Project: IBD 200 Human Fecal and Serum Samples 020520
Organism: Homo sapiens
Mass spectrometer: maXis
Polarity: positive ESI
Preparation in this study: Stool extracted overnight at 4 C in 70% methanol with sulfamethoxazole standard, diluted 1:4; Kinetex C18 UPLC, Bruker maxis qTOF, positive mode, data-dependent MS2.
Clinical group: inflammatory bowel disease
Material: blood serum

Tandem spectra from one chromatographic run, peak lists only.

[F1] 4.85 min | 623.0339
{623.0321, 999}
{558.0159, 284}
{541.0096, 108}
{540.0080, 811}
{478.9937, 51}
{477.9903, 277}
{475.9931, 179}
{455.9871, 126}
{415.9745, 103}
{413.9749, 88}
{393.9703, 118}
{373.9710, 36}
{353.9587, 68}
{351.9659, 70}
{331.9531, 88}
{289.9441, 60}
{269.9376, 45}

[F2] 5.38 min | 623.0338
{623.0317, 999}
{558.0186, 271}
{541.0104, 125}
{540.0070, 812}
{478.9901, 61}
{477.9915, 323}
{475.9964, 182}
{455.9881, 154}
{415.9718, 113}
{413.9769, 120}
{395.9688, 36}
{393.9719, 170}
{353.9544, 44}
{352.9470, 34}
{351.9631, 44}
{331.9537, 83}
{269.9384, 44}

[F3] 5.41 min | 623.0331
{623.0330, 999}
{558.0137, 303}
{541.0117, 89}
{540.0077, 810}
{477.9912, 394}
{475.9934, 128}
{457.9850, 50}
{455.9848, 175}
{415.9736, 95}
{413.9775, 100}
{393.9727, 110}
{353.9550, 43}
{351.9583, 55}
{331.9566, 49}
{288.9292, 43}
{125.9942, 38}

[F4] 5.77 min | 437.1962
{437.1929, 999}
{303.1227, 78}
{242.9713, 48}
{153.0234, 48}
{131.0110, 59}

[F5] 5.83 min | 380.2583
{265.2701, 144}
{264.2705, 999}
{263.2472, 25}
{262.2556, 134}
{237.0915, 27}
{168.9415, 28}
{107.0877, 56}
{96.0821, 85}
{95.0862, 27}
{93.0717, 96}
{91.0555, 44}
{82.0668, 186}
{81.0711, 35}
{81.0534, 26}
{79.0552, 36}
{67.0552, 32}

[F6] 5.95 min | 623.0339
{623.0309, 999}
{558.0179, 233}
{541.0096, 82}
{540.0058, 785}
{478.9883, 58}
{477.9908, 400}
{475.9953, 258}
{457.9795, 48}
{455.9895, 136}
{415.9746, 102}
{413.9784, 100}
{393.9707, 150}
{353.9546, 38}
{351.9638, 75}
{331.9581, 64}
{311.9489, 36}
{289.9466, 55}

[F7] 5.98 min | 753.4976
{753.4993, 999}
{652.7432, 66}
{388.7992, 101}
{304.8387, 47}

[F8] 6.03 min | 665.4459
{665.4457, 999}

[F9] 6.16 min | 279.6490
{250.1104, 60}
{240.1031, 258}
{240.0320, 92}
{222.0208, 79}
{221.0884, 61}
{210.9654, 50}
{198.9686, 74}
{196.9556, 57}
{192.9651, 82}
{185.0480, 69}
{184.0747, 999}
{181.0291, 171}
{180.9562, 77}
{167.0426, 57}
{166.0620, 121}
{165.0238, 52}
{162.9478, 75}
{154.9458, 100}
{136.9314, 210}
{131.0037, 170}
{125.0011, 760}
{121.0256, 61}
{118.9231, 120}
{112.9917, 160}
{105.1155, 64}
{104.1100, 302}
{98.9763, 62}
{97.9700, 77}
{90.9778, 58}
{86.0982, 155}
{82.9820, 61}
{81.0713, 69}
{71.9541, 69}

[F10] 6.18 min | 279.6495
{241.1053, 39}
{240.1015, 470}
{224.1060, 31}
{210.9727, 39}
{208.0117, 41}
{198.9706, 51}
{185.0789, 95}
{184.0755, 999}
{181.0276, 241}
{180.9586, 180}
{172.9558, 40}
{168.0474, 32}
{166.0650, 83}
{162.9490, 370}
{154.9447, 91}
{154.0336, 29}
{139.0356, 32}
{136.9332, 79}
{135.9246, 61}
{131.0039, 77}
{127.0066, 34}
{125.0014, 519}
{118.9216, 111}
{112.9933, 290}
{112.0157, 46}
{110.9751, 53}
{104.1085, 319}
{98.9846, 95}
{97.9711, 41}
{95.0860, 39}
{91.0563, 31}
{86.0986, 450}
{84.9621, 84}
{81.0729, 57}
{79.0557, 30}
{71.9528, 35}

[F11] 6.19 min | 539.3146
{539.3214, 80}
{526.3229, 23}
{509.7760, 42}
{484.2537, 96}
{483.2483, 999}
{461.2524, 25}
{364.0256, 23}
{359.2554, 109}
{338.2785, 45}
{337.2763, 304}
{240.1060, 65}
{223.0202, 32}
{184.0748, 450}
{164.9971, 21}
{146.9836, 458}
{123.0420, 26}
{104.1090, 89}
{86.0980, 94}

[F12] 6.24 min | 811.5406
{811.5378, 999}
{184.0754, 626}
{104.1065, 52}
